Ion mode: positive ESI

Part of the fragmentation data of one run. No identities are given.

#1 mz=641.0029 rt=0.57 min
245.023	625
297.993	428
397.965	392
478.116	500
483.163	464
494.993	535
547.837	375
602.024	446
616.864	428
641.001	999

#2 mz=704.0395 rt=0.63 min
269.103	81
403.173	81
476.988	101
487.917	81
499.009	78
602.027	185
644.013	999
644.109	95
645.016	173
646.013	194

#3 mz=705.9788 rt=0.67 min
366.020	77
456.002	74
456.042	89
577.045	83
602.021	80
622.003	77
644.015	999
644.994	86
645.029	149
705.975	143

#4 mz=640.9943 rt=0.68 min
198.902	488
202.956	465
229.915	465
250.987	534
350.055	465
353.121	465
476.989	511
551.034	929
570.909	488
602.010	999

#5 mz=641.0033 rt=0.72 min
242.084	245
287.111	401
353.032	225
358.157	225
377.017	274
424.806	255
487.048	460
602.018	999
605.192	235
641.005	637

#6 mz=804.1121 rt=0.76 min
181.085	148
183.100	999
184.104	158
185.054	110
297.881	142
374.925	106
560.697	145
571.124	103
644.015	297
726.871	122

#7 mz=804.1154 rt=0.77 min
142.950	83
181.084	291
183.099	999
185.118	95
233.054	112
492.528	78
557.059	75
564.911	95
614.007	83
677.415	83

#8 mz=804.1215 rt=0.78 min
181.085	105
183.098	999
185.044	54
185.115	48
255.136	66
363.926	50
450.448	50
475.988	52
644.021	184
645.016	125

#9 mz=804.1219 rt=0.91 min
181.082	411
183.099	999
184.102	121
335.973	42
358.982	36
423.052	53
622.020	46
643.652	52
644.015	366
645.039	63

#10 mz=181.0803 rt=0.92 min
99.042	545
141.956	696
157.033	575
157.975	575
159.969	484
162.079	515
172.057	999
176.979	575

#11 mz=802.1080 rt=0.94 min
181.084	784
182.086	147
183.100	999
328.834	79
475.979	88
601.520	82
622.033	94
644.009	220
645.022	162
759.940	85

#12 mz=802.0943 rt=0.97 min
179.067	81
181.083	999
182.087	81
183.100	485
602.027	57
622.019	81
622.059	61
643.999	117
649.925	54
650.366	61

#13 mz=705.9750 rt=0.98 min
268.970	92
284.969	74
298.890	74
487.087	89
518.914	98
549.003	116
549.975	92
644.011	999
645.016	265
645.081	116

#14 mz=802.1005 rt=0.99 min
181.083	999
182.083	106
183.099	449
224.120	72
278.954	60
436.896	65
439.802	63
644.011	145
655.335	75
697.950	65

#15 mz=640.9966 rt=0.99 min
185.974	254
191.952	237
252.900	254
302.054	262
383.083	237
383.966	254
430.381	220
442.938	212
598.289	237
602.016	999

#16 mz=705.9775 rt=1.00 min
141.047	67
264.094	57
317.043	79
395.886	75
408.992	59
563.095	63
602.026	109
644.010	999
645.025	123
705.979	115

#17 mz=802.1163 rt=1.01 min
181.084	999
182.080	72
183.098	526
271.085	49
416.010	45
552.205	53
586.565	45
644.010	208
651.987	76
705.986	78

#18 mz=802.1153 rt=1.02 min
174.105	63
180.060	111
181.084	999
182.087	63
183.100	490
474.823	77
475.970	59
635.850	70
644.012	68
645.009	153

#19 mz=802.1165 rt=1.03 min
181.083	999
182.089	174
183.100	486
183.125	71
184.103	105
467.540	86
622.037	59
635.999	59
636.131	63
644.014	404

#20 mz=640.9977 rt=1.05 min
304.936	279
306.986	240
376.936	279
387.225	317
434.983	230
480.003	269
582.022	567
602.030	749
622.019	375
641.003	999

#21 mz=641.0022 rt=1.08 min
223.950	254
278.967	230
311.019	207
334.068	207
334.096	215
371.973	207
473.105	277
529.571	353
602.021	761
641.005	999

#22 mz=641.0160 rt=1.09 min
139.000	273
261.073	207
266.926	236
472.900	245
519.033	217
528.565	236
540.984	264
563.093	207
582.008	330
602.024	999

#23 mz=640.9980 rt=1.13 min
115.039	186
243.934	155
318.991	149
329.084	149
394.974	205
435.074	174
496.905	155
601.986	285
602.022	428
641.001	999

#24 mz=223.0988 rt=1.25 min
99.045	970
139.049	705
149.087	705
164.107	911
172.076	999
189.971	500
220.964	852

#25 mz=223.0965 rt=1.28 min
84.958	113
135.112	75
136.931	88
150.990	69
177.035	69
178.985	69
197.038	81
207.012	63
207.099	69
223.094	999

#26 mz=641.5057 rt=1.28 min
245.927	543
263.955	630
310.897	608
342.903	478
396.072	565
398.956	521
482.223	478
491.878	478
602.025	999
638.001	543

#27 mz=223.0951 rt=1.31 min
112.988	64
151.074	92
155.073	60
159.990	73
168.054	92
204.938	67
206.982	51
207.100	60
223.091	999

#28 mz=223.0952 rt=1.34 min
109.065	97
160.118	78
173.011	61
188.974	56
199.989	54
203.938	73
205.082	66
207.984	51
216.975	46
223.095	999

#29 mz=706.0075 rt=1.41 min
83.019	64
282.963	77
310.970	66
460.859	66
570.776	90
602.036	103
642.971	69
644.011	999
644.094	106
645.016	167

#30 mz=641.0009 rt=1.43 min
273.007	154
331.986	130
365.165	163
373.926	130
437.992	221
467.150	110
542.005	154
562.033	178
602.053	264
641.002	999

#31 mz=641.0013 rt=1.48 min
226.979	190
254.931	190
310.866	165
373.972	175
543.079	165
551.042	149
562.010	247
564.790	165
602.017	355
641.006	999

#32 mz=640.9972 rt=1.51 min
292.919	212
360.929	212
371.924	220
410.018	228
427.910	220
487.036	220
495.051	244
601.990	244
610.032	205
641.004	999

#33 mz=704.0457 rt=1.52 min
309.180	78
477.984	62
522.576	64
622.025	107
640.837	55
641.937	68
644.008	999
645.022	335
645.109	78
646.007	60

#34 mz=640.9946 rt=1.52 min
212.975	211
296.733	211
352.967	219
414.985	289
542.055	195
580.083	195
598.956	234
602.026	609
603.021	258
641.002	999

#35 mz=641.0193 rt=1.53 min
212.913	262
254.929	305
268.003	237
316.944	322
351.959	254
417.960	271
591.483	237
602.024	847
603.037	279
641.017	999

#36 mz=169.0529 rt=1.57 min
110.048	69
126.028	115
128.949	72
134.044	105
141.052	282
142.980	108
147.154	131
159.066	88
162.959	69
169.050	999

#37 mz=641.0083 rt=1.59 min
186.005	93
194.069	151
289.964	93
413.971	96
438.908	96
480.006	100
505.056	110
528.001	106
602.023	433
641.003	999

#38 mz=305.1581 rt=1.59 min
98.984	93
137.058	141
138.059	62
161.959	76
199.070	138
223.011	79
241.084	69
253.087	124
287.048	83
305.161	999

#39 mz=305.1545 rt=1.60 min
137.060	118
138.062	51
139.130	67
147.048	93
186.991	51
235.085	51
294.088	54
296.034	54
303.163	61
305.158	999

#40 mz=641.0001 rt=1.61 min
237.022	89
264.978	97
414.967	97
501.992	97
514.430	106
518.000	103
520.435	92
524.860	100
602.024	300
641.001	999

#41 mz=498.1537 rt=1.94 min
133.046	378
153.047	305
185.085	999
186.083	305
195.060	305
197.178	329
235.057	390
261.041	305
380.040	439
488.504	341

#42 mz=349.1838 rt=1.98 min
125.059	91
153.056	246
154.060	85
185.081	755
186.086	89
274.942	66
334.200	64
347.168	83
347.257	70
349.186	999

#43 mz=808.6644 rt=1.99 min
185.041	92
185.082	225
290.931	92
386.112	117
420.035	92
498.148	999
498.654	404
499.151	256
644.014	182
706.643	99

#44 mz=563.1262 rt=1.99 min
185.013	97
186.053	121
264.089	94
281.116	121
361.025	114
403.102	132
453.517	104
501.147	160
517.121	337
563.133	999

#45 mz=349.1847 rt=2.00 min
153.054	142
154.061	120
156.043	29
185.032	30
185.083	303
186.083	78
247.899	48
259.066	38
289.083	30
349.184	999

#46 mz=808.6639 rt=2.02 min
223.064	125
351.107	159
498.150	999
498.652	216
499.151	250
500.158	122
501.153	136
535.156	156
622.014	114
644.024	207

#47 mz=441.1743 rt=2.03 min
99.044	69
150.974	67
179.066	67
231.055	64
291.084	77
307.751	72
380.033	83
426.277	88
434.066	72
441.173	999

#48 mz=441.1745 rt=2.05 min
133.014	88
185.051	75
201.032	67
204.075	60
239.057	70
252.099	125
261.049	78
273.986	80
382.062	70
441.173	999

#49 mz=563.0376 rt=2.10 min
188.058	85
219.007	85
292.082	98
292.948	85
293.017	999
293.270	85
294.014	145
295.009	76
513.174	76
561.184	79

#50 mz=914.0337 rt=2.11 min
293.014	999
294.008	168
302.117	121
457.317	111
509.986	121
531.230	107
643.996	111
644.031	221
723.130	114
748.535	104

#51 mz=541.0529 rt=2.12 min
156.009	725
271.032	999
273.036	96
319.101	100
344.093	93
434.082	96
443.036	96
463.921	100
472.972	115
488.886	100

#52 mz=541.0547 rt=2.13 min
156.010	507
158.006	142
237.099	175
269.019	81
271.031	999
272.038	121
325.168	87
333.044	97
349.096	85
473.026	81

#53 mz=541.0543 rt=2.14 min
156.012	276
271.032	999
272.031	103
274.040	65
345.038	53
350.017	38
393.978	39
406.024	39
488.512	52
493.250	37

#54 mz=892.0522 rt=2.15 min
156.012	189
271.034	538
271.946	37
272.033	87
273.029	81
393.959	40
540.005	127
622.027	999
623.029	223
625.026	45

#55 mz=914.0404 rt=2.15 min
293.015	999
294.011	102
295.009	154
308.995	99
531.471	102
556.990	92
563.122	145
620.033	99
644.016	120
645.025	96

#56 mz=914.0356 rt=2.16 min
293.015	999
294.025	79
295.011	249
311.027	128
528.056	75
599.969	75
644.008	183
657.356	92
665.970	79
789.919	121

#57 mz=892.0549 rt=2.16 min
156.012	134
158.007	73
271.032	710
272.034	47
287.946	42
413.979	40
540.020	44
622.029	999
623.031	222
624.046	52

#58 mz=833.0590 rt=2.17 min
255.973	66
293.013	999
293.053	71
294.015	102
295.009	148
311.030	61
517.077	61
563.045	120
565.034	80
622.032	66

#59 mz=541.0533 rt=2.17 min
156.011	404
157.010	61
158.009	44
219.021	34
271.032	999
272.031	106
273.035	57
363.008	37
426.970	40
521.116	35

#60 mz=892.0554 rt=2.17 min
156.011	265
271.032	538
272.032	118
393.967	49
415.974	72
455.991	62
477.990	56
540.010	67
622.029	999
623.029	194

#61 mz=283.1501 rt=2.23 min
135.117	85
156.009	71
165.095	71
181.054	71
208.244	73
255.053	62
265.137	220
281.137	82
281.171	65
283.153	999

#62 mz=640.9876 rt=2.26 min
353.414	425
429.070	337
509.187	425
522.138	337
557.589	337
582.614	450
602.007	762
602.035	999
622.026	362
638.193	350

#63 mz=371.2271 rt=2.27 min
89.059	934
133.087	558
177.113	789
308.988	275
339.003	369
342.764	290
349.003	514
358.010	999
359.012	268
369.183	261

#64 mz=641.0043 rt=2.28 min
410.150	411
415.933	465
435.033	411
491.012	616
526.800	411
557.541	588
602.028	712
602.075	520
603.057	575
640.999	999

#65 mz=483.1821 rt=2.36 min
138.984	73
167.078	85
187.081	75
223.085	75
346.059	80
376.111	83
465.037	75
474.694	90
481.229	123
483.178	999

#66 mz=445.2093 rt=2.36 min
159.082	84
159.119	162
175.071	100
183.113	117
184.090	92
217.117	131
247.137	164
248.137	72
265.144	999
266.147	272

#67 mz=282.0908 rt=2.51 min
108.046	157
156.013	200
159.048	82
191.024	123
207.008	126
208.016	450
222.034	188
239.037	184
240.045	999
282.090	205

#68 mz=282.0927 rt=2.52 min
156.014	259
159.042	102
190.003	85
207.010	220
208.019	878
239.037	302
240.008	102
240.043	999
261.063	87
282.092	356

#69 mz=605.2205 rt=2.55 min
223.114	61
262.946	63
267.120	65
275.973	51
359.096	73
393.019	67
395.171	51
489.118	59
602.245	73
605.225	999

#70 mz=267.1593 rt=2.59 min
144.058	60
159.118	73
173.093	109
193.082	88
196.015	65
233.051	68
246.050	75
258.085	68
265.114	86
267.157	999

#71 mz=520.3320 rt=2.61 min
89.061	245
133.085	447
142.075	196
219.106	472
221.139	429
267.162	257
487.879	239
499.472	221
503.315	999
504.281	300

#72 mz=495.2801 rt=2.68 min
149.000	68
181.052	145
240.121	68
269.159	74
355.990	68
454.061	68
462.198	74
481.498	82
492.164	105
495.281	999

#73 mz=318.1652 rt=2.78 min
82.935	81
135.078	106
181.075	103
183.042	81
213.134	112
214.076	81
248.046	72
295.043	87
301.142	122
318.167	999

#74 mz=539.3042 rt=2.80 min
149.059	77
181.050	107
267.158	165
327.157	92
343.096	97
425.085	75
471.038	75
517.220	72
523.252	72
539.304	999

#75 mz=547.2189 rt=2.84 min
118.048	61
273.019	79
307.132	61
327.181	103
399.147	59
426.099	83
454.529	59
457.831	66
531.307	66
547.211	999

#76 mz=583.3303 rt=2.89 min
109.017	61
158.059	61
182.057	107
187.031	98
291.055	86
450.117	63
557.956	61
558.024	123
564.364	56
583.334	999

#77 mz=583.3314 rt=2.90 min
159.096	80
191.145	74
193.086	77
207.068	74
391.968	91
458.463	97
494.013	80
502.083	88
551.083	94
583.335	999

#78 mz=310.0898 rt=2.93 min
123.092	616
163.029	765
167.070	574
198.060	616
205.097	595
221.047	659
225.013	637
255.124	659
308.177	999
310.087	913

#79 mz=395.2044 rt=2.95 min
146.092	63
156.010	76
167.068	76
212.046	74
247.925	63
285.086	87
371.685	83
393.188	72
393.229	141
395.207	999

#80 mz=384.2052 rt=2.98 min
181.117	54
259.080	85
281.957	72
300.982	70
349.117	65
351.028	59
359.141	61
381.691	67
382.186	87
384.205	999

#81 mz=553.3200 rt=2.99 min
167.073	88
255.101	72
344.155	63
345.126	65
357.233	65
374.143	70
381.213	72
465.103	70
467.121	72
553.319	999

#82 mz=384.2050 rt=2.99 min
107.050	33
133.087	62
161.911	29
188.105	35
238.068	38
267.120	50
309.241	43
382.194	52
382.704	36
384.207	999

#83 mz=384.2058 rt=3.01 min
129.059	111
183.012	85
188.102	108
209.048	88
210.120	206
266.105	88
275.079	92
329.915	88
361.018	98
384.201	999

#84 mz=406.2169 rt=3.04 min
89.061	75
137.061	101
244.070	77
258.968	80
264.063	75
268.101	110
276.082	87
353.094	110
403.725	98
406.217	999

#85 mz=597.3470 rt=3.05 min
147.000	62
175.115	58
222.091	66
285.116	62
302.942	58
318.124	68
326.017	56
482.012	58
511.163	52
597.352	999

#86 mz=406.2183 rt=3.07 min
89.059	70
163.104	85
181.052	82
186.000	73
208.980	79
240.970	67
259.090	79
327.162	91
363.157	105
406.217	999

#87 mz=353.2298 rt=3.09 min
100.970	86
125.100	86
142.090	89
162.970	89
185.052	86
255.139	80
335.216	146
351.185	125
351.212	137
353.227	999

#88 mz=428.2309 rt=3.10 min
153.094	49
218.104	73
232.070	53
247.096	61
265.171	57
347.171	53
383.179	57
417.247	63
425.720	67
428.230	999

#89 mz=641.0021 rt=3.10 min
169.049	310
341.014	310
345.985	448
355.105	344
396.978	379
477.933	344
578.954	344
602.025	873
622.028	368
640.997	999

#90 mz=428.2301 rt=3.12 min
141.049	92
252.977	58
277.093	64
304.071	64
326.994	64
364.132	74
391.204	72
425.726	100
426.220	106
428.231	999

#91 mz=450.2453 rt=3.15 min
89.051	41
133.086	66
144.082	45
205.090	53
322.670	52
384.136	41
389.195	40
447.239	77
447.737	136
450.241	999

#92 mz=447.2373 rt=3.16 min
89.060	571
133.088	560
167.078	316
177.110	347
198.956	306
232.128	367
286.056	296
313.091	326
335.066	387
447.235	999

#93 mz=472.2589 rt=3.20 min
79.058	59
145.064	57
211.073	59
213.046	86
262.151	67
294.831	71
350.935	65
469.747	78
470.255	63
472.261	999

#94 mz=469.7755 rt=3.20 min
116.931	595
159.036	574
175.069	532
177.109	659
188.102	999
250.021	617
254.147	893
276.153	574
381.008	638
448.142	553

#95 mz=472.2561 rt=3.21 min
102.069	82
127.065	77
156.067	77
211.074	82
249.074	91
301.059	93
331.106	88
461.271	107
469.756	176
472.258	999

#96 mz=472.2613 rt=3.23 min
133.084	84
216.024	87
270.141	87
330.109	84
385.092	84
397.320	104
429.705	87
433.118	87
467.877	134
472.262	999

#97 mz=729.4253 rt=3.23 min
217.055	72
256.956	96
393.982	81
395.003	131
415.036	106
563.137	78
622.022	255
656.915	75
673.168	75
729.422	999

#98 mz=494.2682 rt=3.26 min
89.058	50
177.091	37
251.088	40
277.101	37
298.176	55
371.157	37
474.698	37
483.283	52
491.271	139
494.273	999

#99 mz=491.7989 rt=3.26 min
141.059	647
232.128	721
239.033	500
269.068	500
352.934	573
415.215	555
424.955	500
425.272	518
428.984	647
483.280	999

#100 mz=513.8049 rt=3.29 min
177.105	474
188.113	563
233.877	512
252.166	423
254.117	435
381.191	435
412.838	384
452.180	384
483.408	410
505.291	999

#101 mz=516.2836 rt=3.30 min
119.088	47
166.091	68
188.106	47
210.116	47
276.148	46
398.076	46
424.138	46
513.270	88
513.762	47
516.286	999

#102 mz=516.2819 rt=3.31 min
89.058	137
142.117	83
168.981	80
181.083	142
221.139	83
338.016	104
387.197	99
494.430	88
513.804	104
516.287	999

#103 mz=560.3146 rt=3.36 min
133.083	73
210.114	51
245.058	46
286.091	59
351.712	54
363.071	46
489.972	56
537.093	51
557.798	58
560.309	999

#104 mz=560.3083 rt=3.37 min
133.088	135
177.110	73
259.059	73
281.980	73
298.169	83
327.038	85
505.151	83
549.820	90
557.807	73
560.305	999

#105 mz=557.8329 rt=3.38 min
133.091	435
177.115	356
188.105	386
194.051	465
199.111	297
221.137	297
241.034	653
355.039	326
438.088	346
557.828	999

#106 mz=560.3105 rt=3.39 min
123.008	174
159.993	169
245.108	169
246.996	164
362.061	159
549.303	195
555.549	230
557.313	343
558.317	190
560.312	999

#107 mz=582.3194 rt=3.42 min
137.056	113
163.038	113
201.994	109
218.123	121
282.695	129
433.260	125
579.307	328
579.842	324
580.352	261
582.327	999

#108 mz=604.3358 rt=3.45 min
89.059	110
218.103	90
232.125	62
254.145	71
275.049	75
593.350	71
601.335	101
601.858	125
602.376	110
604.336	999

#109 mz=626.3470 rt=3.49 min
125.989	26
245.934	27
247.931	31
540.017	37
541.009	100
559.016	38
622.027	56
623.031	999
624.032	261
626.354	87

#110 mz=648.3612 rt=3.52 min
133.083	103
216.122	73
371.947	71
415.235	71
515.806	105
554.122	75
622.014	177
645.021	144
645.882	71
648.364	999

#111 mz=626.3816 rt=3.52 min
89.060	30
246.922	48
247.938	40
351.964	32
373.968	33
414.989	31
541.012	118
622.025	55
623.031	999
624.034	370

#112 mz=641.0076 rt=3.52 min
195.082	310
225.974	327
324.062	318
388.072	345
499.004	469
542.012	557
582.035	354
602.005	442
602.044	628
641.013	999

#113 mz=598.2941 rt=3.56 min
125.015	87
184.075	999
185.079	184
267.947	89
304.056	95
351.170	111
427.148	133
595.335	219
595.378	219
598.297	328

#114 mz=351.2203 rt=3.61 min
101.062	205
183.159	212
264.068	330
266.983	228
287.955	260
288.077	205
306.102	205
330.008	197
349.199	999
349.657	197

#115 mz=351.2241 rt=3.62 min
99.080	137
199.072	144
250.157	313
262.114	268
267.087	150
284.991	261
302.113	176
326.078	150
349.167	281
349.198	999

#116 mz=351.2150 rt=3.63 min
153.095	35
212.969	35
254.945	31
295.156	31
305.169	42
333.211	31
338.669	35
349.166	89
349.198	133
351.214	999

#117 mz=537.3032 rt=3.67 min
169.020	94
206.948	88
289.057	97
310.107	94
314.863	88
383.180	94
467.087	100
492.143	91
535.299	223
537.304	999

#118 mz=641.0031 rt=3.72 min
120.986	163
177.065	163
191.082	172
203.073	149
412.140	153
431.108	135
453.992	177
472.428	158
602.007	149
641.004	999
